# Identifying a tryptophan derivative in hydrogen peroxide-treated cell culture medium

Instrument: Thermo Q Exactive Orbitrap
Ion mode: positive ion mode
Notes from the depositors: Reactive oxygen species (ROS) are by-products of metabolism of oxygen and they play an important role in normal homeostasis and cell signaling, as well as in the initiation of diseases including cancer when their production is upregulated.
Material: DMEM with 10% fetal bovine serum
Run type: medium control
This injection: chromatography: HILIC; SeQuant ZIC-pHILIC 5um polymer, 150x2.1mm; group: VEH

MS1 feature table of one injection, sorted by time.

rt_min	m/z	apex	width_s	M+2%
8.10	184.0710	4.9e4	17	-
8.10	272.1247	4.7e4	14	-
8.10	234.0487	4.3e4	14	-
8.10	121.0398	3.3e4	20	-
8.10	155.0539	3.3e4	10	-
8.10	276.0712	3.0e4	14	-
8.10	89.0718	2.7e4	44	-
8.12	227.1129	5.1e4	22	-
8.14	133.0044	3.8e4	8	-
8.14	188.1174	3.8e4	9	-
8.14	157.0644	2.8e4	5	-
8.16	205.0445	5.1e4	8	-
8.16	89.0732	4.9e4	8	-
8.16	205.1510	3.8e4	13	-
8.16	232.1171	3.5e4	27	-
8.16	157.0972	3.1e4	12	-
8.18	164.0915	2.0e5	18	-
8.18	160.0601	4.5e4	18	-
8.18	145.0135	3.0e4	13	-
8.21	288.1545	3.5e4	20	-
8.23	212.0387	1.1e5	27	-
8.25	235.9121	6.2e4	55	-
8.25	145.0969	2.7e4	23	-
8.28	198.1960	2.5e5	36	-
8.28	191.1021	9.6e4	20	-
8.28	123.0554	5.8e4	64	-
8.28	186.0757	4.7e4	20	-
8.28	225.1955	3.6e4	27	-
8.28	223.1282	3.1e4	15	-
8.30	204.0862	1.9e5	16	-
8.30	138.0548	1.0e5	15	-
8.30	147.9835	3.2e4	46	-
8.32	244.0785	2.8e5	36	8
8.32	192.1241	2.1e5	18	-
8.32	187.1074	1.6e5	19	-
8.32	200.1753	8.5e4	16	-
8.32	222.0966	8.3e4	18	-
8.32	130.9664	7.1e4	113	-
8.32	157.0605	5.9e4	23	-
8.32	98.0605	3.5e4	16	-
8.32	221.0914	3.5e4	25	-
8.32	144.9502	3.0e4	49	-
8.34	258.1189	1.2e5	15	-
8.34	113.0542	9.5e4	14	-
8.34	269.0839	7.3e4	15	-
8.34	266.0739	3.1e4	16	-
8.37	112.0509	2.0e5	16	-
8.37	244.0920	1.4e5	15	-
8.37	114.0576	9.3e4	14	-
8.37	246.0989	8.8e4	14	-
8.37	190.1173	4.5e4	18	-
8.37	144.0655	3.8e4	19	-
8.39	210.1348	2.2e5	15	-
8.39	245.0955	9.4e4	15	-
8.39	173.0419	4.4e4	18	-
8.44	257.1236	7.0e4	26	-
8.44	224.1121	3.9e4	22	-
8.44	246.0942	3.8e4	19	-
8.46	237.0863	6.4e4	20	-
8.53	203.1387	1.5e5	15	9
8.53	100.0398	4.7e4	23	-
8.53	144.9274	4.1e4	37	-
8.53	261.1201	2.6e4	51	-
8.55	217.1177	9.8e4	25	-
8.55	120.1021	6.5e4	14	-
8.55	122.0065	3.4e4	36	-
8.55	194.1020	3.1e4	23	-
8.57	182.0479	8.5e4	16	-
8.57	222.1344	8.1e4	22	-
8.57	141.0508	6.0e4	30	-
8.57	221.1127	4.6e4	25	-
8.59	139.0499	7.8e4	28	-
8.59	156.0763	7.7e4	47	-
8.59	148.0966	7.0e4	16	-
8.59	164.9810	5.9e4	106	-
8.59	229.1540	5.7e4	16	-
8.59	81.0453	4.3e4	26	-
8.59	396.9151	3.8e4	51	-
8.59	218.9358	3.4e4	34	-
8.59	406.1881	3.2e4	36	-
8.59	391.9597	3.2e4	35	-
8.59	299.1091	2.8e4	42	-
8.62	198.1232	1.5e5	15	-
8.62	120.0657	5.1e4	41	-
8.62	137.9838	4.6e4	33	-
8.62	90.0555	3.5e4	42	-
8.62	278.9022	3.4e4	34	-
8.64	174.0383	1.1e5	12	-
8.66	152.0564	3.1e5	12	-
8.66	118.1089	7.8e4	10	-
8.71	118.0625	2.6e5	11	-
8.71	288.2020	1.8e5	25	-
8.71	124.0422	3.0e4	7	-
8.71	121.9580	2.8e4	81	-
8.71	154.0719	2.6e4	17	-
8.73	162.0497	1.8e5	6	-
8.73	257.0733	1.1e5	16	-
8.73	260.1959	5.5e4	25	-
8.73	220.0398	2.6e4	8	-
8.76	130.0862	6.7e4	36	-
